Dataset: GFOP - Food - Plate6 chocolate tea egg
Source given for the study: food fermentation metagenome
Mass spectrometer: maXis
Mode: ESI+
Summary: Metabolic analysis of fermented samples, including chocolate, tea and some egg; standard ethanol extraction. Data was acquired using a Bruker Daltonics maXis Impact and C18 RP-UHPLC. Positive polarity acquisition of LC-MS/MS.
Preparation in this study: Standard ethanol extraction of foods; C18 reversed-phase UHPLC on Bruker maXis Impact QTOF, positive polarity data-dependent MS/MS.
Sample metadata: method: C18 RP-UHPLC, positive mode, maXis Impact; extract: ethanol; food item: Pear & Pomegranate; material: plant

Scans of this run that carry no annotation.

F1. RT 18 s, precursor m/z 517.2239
129.102 (9); 130.050 (6); 158.081 (35); 159.083 (4); 175.107 (100); 176.110 (10)

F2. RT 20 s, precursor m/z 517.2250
129.103 (6); 130.050 (3); 158.080 (35); 175.108 (100); 176.109 (13); 231.062 (5); 249.077 (9); 369.145 (3); 387.155 (19); 388.160 (5)

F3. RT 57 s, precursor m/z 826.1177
188.070 (26); 189.074 (4); 205.096 (16); 206.101 (2); 622.029 (100); 623.032 (14); 624.039 (2)

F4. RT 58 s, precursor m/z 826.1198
188.071 (25); 189.072 (4); 205.097 (15); 622.028 (100); 623.032 (15); 624.036 (2)

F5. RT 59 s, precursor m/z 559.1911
144.078 (3); 146.059 (11); 159.090 (2); 163.036 (2); 188.069 (100); 189.074 (13); 205.097 (31); 206.101 (6)

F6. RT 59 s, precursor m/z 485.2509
132.081 (3); 146.058 (10); 159.090 (3); 163.038 (3); 188.071 (100); 189.073 (11); 205.097 (21); 206.099 (4); 249.055 (3)

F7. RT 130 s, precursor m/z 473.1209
84.959 (31); 102.968 (10); 163.037 (4); 195.086 (17); 279.041 (14); 297.051 (46); 298.055 (7); 301.071 (4); 315.061 (100); 316.065 (7)

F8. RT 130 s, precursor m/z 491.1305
163.040 (25); 195.087 (95); 196.090 (16); 251.024 (19); 267.018 (12); 269.033 (100); 270.032 (10); 273.028 (19); 287.058 (9); 313.022 (30)

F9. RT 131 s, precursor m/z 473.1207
84.960 (40); 102.969 (7); 163.038 (7); 195.086 (17); 279.039 (14); 297.051 (48); 298.051 (9); 301.071 (5); 315.062 (100); 316.063 (11)

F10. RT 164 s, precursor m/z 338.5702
119.048 (23); 147.044 (100); 148.049 (18); 163.040 (7); 247.060 (12); 273.021 (5)

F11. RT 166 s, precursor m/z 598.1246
127.041 (30); 139.038 (49); 271.057 (27); 275.054 (35); 289.067 (26); 311.052 (41); 313.067 (27); 409.092 (36); 449.084 (100); 483.059 (25)

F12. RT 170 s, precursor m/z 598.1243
127.038 (26); 139.037 (31); 247.058 (25); 257.045 (38); 287.052 (25); 311.052 (26); 313.068 (35); 409.089 (26); 431.076 (36); 449.085 (100)

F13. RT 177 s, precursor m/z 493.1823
129.102 (17); 130.050 (13); 139.040 (6); 151.038 (34); 158.081 (70); 159.084 (9); 163.038 (7); 175.107 (100); 319.081 (22); 320.084 (8)

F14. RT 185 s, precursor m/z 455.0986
123.043 (10); 139.038 (100); 140.039 (9); 209.012 (7); 221.047 (6); 227.021 (10); 245.032 (10); 329.033 (8); 347.041 (26); 365.052 (19)

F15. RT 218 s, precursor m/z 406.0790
201.001 (7); 203.019 (6); 219.015 (18); 237.026 (17); 261.027 (6); 303.046 (100); 304.049 (17); 365.071 (6); 377.015 (16); 395.021 (26)

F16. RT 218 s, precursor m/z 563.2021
203.050 (13); 204.069 (6); 325.065 (8); 337.067 (11); 353.131 (7); 379.077 (18); 397.081 (8); 445.100 (6); 469.106 (8); 563.203 (100)

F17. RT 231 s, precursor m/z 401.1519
137.058 (5); 204.073 (29); 219.015 (8); 237.026 (11); 287.051 (58); 288.055 (26); 343.004 (6); 361.018 (6); 379.027 (9); 401.152 (100)

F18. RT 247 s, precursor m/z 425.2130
107.048 (15); 120.043 (29); 139.037 (100); 152.069 (22); 153.017 (18); 163.037 (10); 193.085 (9); 194.091 (16); 289.065 (18); 425.215 (27)

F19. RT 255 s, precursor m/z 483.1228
139.037 (100); 140.040 (6); 145.025 (7); 147.040 (13); 151.036 (4); 163.036 (20); 177.053 (17); 289.068 (11); 290.074 (3); 303.081 (3)

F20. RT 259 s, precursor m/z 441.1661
123.042 (14); 139.037 (17); 151.038 (6); 153.015 (8); 203.043 (4); 259.166 (12); 261.178 (17); 397.190 (5); 439.226 (100); 441.170 (5)

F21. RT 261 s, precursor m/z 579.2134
107.050 (3); 139.040 (6); 147.041 (5); 153.019 (5); 382.142 (3); 577.180 (3); 579.214 (100)

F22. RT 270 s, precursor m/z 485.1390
119.045 (4); 147.041 (100); 148.044 (16); 163.035 (4); 267.157 (5)

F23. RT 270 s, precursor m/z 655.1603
107.047 (34); 108.050 (3); 145.049 (3); 147.040 (3); 149.057 (3); 191.068 (13); 195.088 (3); 263.089 (3); 303.046 (100); 304.048 (18)

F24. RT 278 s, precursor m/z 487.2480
133.098 (8); 135.114 (9); 147.043 (47); 148.044 (7); 203.172 (9); 221.187 (4); 317.081 (100); 318.081 (14); 485.192 (81)

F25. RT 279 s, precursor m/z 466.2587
81.068 (90); 95.085 (61); 115.036 (31); 137.128 (93); 158.994 (39); 249.026 (30); 291.033 (29); 309.046 (46); 335.092 (71); 355.139 (100)

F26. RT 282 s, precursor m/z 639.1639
107.047 (13); 108.051 (3); 147.041 (3); 149.057 (2); 191.061 (4); 195.083 (5); 287.052 (100); 288.055 (19); 335.112 (2)

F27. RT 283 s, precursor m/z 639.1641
107.047 (25); 108.050 (2); 127.036 (3); 147.040 (3); 149.058 (3); 191.067 (10); 195.087 (2); 287.051 (100); 288.054 (16); 289.057 (4)

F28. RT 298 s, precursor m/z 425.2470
203.051 (46); 287.039 (7); 423.239 (5); 425.245 (100)

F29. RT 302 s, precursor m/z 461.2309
139.037 (34); 151.033 (4); 153.014 (8); 163.038 (8); 461.229 (100)

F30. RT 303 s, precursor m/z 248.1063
88.073 (7); 102.089 (7); 106.087 (5); 202.212 (8); 228.227 (18); 229.236 (5); 246.239 (100)

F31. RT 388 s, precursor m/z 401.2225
192.069 (16); 234.114 (16); 243.055 (20); 258.093 (15); 268.075 (20); 268.167 (20); 275.153 (14); 285.102 (100); 286.106 (21); 345.160 (19)

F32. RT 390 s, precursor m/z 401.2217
192.068 (9); 234.116 (15); 243.056 (27); 258.093 (15); 268.078 (18); 268.167 (16); 275.153 (16); 285.102 (100); 286.105 (18); 345.159 (17)

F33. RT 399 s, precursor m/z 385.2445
109.027 (8); 137.069 (32); 179.117 (10); 245.089 (100); 246.092 (13); 287.136 (39); 288.140 (8); 329.182 (9); 343.199 (9); 385.246 (8)

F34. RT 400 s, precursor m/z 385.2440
109.027 (8); 137.069 (32); 179.113 (7); 244.133 (6); 245.089 (100); 246.089 (12); 287.137 (37); 288.138 (4); 329.181 (9); 385.241 (5)

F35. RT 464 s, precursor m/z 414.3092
186.088 (8); 229.095 (100); 230.098 (13); 271.142 (77); 272.143 (12); 313.187 (21); 314.191 (6); 327.203 (17); 369.250 (47); 370.253 (10)

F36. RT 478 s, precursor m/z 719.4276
441.205 (14); 519.281 (9); 719.428 (100)

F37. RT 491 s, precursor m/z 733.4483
335.253 (4); 455.224 (17); 456.206 (3); 733.445 (100)

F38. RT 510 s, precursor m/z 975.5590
335.255 (2); 487.254 (2); 681.339 (4); 697.337 (3); 975.558 (100)

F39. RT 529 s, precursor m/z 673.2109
539.239 (50); 540.244 (12); 561.222 (100); 562.224 (45); 595.161 (15); 596.160 (6); 597.153 (7); 605.208 (21); 606.223 (11); 637.236 (10)

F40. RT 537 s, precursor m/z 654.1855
494.147 (11); 496.152 (5); 539.240 (13); 540.245 (4); 594.164 (100); 595.168 (39); 596.165 (48); 597.168 (17); 616.266 (3); 654.193 (5)

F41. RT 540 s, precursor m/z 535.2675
435.258 (3); 447.211 (3); 506.230 (5); 507.271 (12); 508.286 (3); 535.266 (100)

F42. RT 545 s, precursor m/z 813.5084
184.072 (5); 259.202 (1); 261.219 (1); 317.207 (1); 335.257 (1); 519.289 (8); 520.291 (3); 535.283 (5); 536.292 (1); 813.508 (100)

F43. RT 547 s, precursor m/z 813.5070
184.072 (5); 259.201 (1); 333.237 (1); 334.246 (1); 335.255 (1); 519.291 (5); 520.292 (2); 535.287 (6); 536.292 (2); 813.508 (100)

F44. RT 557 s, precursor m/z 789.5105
149.097 (6); 184.072 (100); 209.151 (5); 275.198 (27); 276.204 (6); 335.254 (39); 336.263 (5); 349.235 (18); 609.446 (35); 610.454 (18)

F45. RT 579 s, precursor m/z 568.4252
119.085 (55); 133.100 (58); 145.100 (100); 157.100 (59); 159.116 (51); 171.115 (45); 185.131 (50); 209.132 (45); 338.259 (54); 568.424 (55)

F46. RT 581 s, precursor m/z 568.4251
119.085 (62); 133.100 (55); 145.101 (100); 147.115 (48); 157.100 (50); 159.116 (52); 185.132 (44); 209.131 (48); 338.259 (50); 568.425 (51)

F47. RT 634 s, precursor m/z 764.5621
184.075 (3); 190.902 (2); 195.001 (2); 262.250 (2); 764.563 (100)

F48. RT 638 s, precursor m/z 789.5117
184.074 (4); 337.272 (2); 511.287 (9); 512.290 (2); 533.271 (9); 534.275 (3); 613.479 (4); 617.510 (2); 787.536 (10); 789.511 (100)

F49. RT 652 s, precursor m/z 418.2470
150.068 (24); 151.074 (100); 152.078 (16); 163.073 (6); 164.091 (4); 177.091 (9); 191.107 (18); 416.358 (17)

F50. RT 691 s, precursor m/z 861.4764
583.244 (3); 584.251 (2); 605.243 (5); 606.238 (3); 639.491 (1); 801.691 (2); 802.683 (2); 859.462 (1); 861.475 (100)

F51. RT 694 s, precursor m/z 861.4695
270.981 (2); 583.250 (7); 585.246 (2); 605.232 (7); 606.232 (3); 639.487 (3); 801.680 (3); 861.475 (100)

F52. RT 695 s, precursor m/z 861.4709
583.253 (6); 584.251 (2); 605.237 (8); 606.235 (3); 607.235 (2); 639.491 (3); 801.690 (3); 802.691 (2); 861.474 (100)

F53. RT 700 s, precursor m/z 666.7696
651.425 (9); 652.098 (8); 666.769 (100)

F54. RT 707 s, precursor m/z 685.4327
685.309 (2); 685.433 (100); 685.907 (1)

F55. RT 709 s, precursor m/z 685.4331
685.434 (100)

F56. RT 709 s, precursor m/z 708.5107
495.264 (73); 496.267 (32); 551.325 (100); 552.328 (29); 607.386 (84); 608.393 (48); 609.397 (13); 663.453 (88); 664.453 (46); 665.457 (10)

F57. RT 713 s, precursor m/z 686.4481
423.260 (7); 533.329 (5); 670.774 (6); 671.121 (15); 671.439 (5); 683.442 (4); 686.446 (100)

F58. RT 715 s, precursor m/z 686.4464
510.331 (4); 670.776 (6); 671.112 (8); 686.445 (100)

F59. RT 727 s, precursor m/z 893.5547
539.241 (100); 540.244 (39); 541.247 (6); 570.257 (2); 583.229 (4); 614.247 (4); 615.255 (25); 616.260 (17); 893.551 (40)

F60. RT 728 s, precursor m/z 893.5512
539.240 (100); 540.242 (32); 541.245 (7); 583.231 (4); 614.248 (4); 615.255 (28); 616.259 (13); 617.262 (3); 893.553 (38)
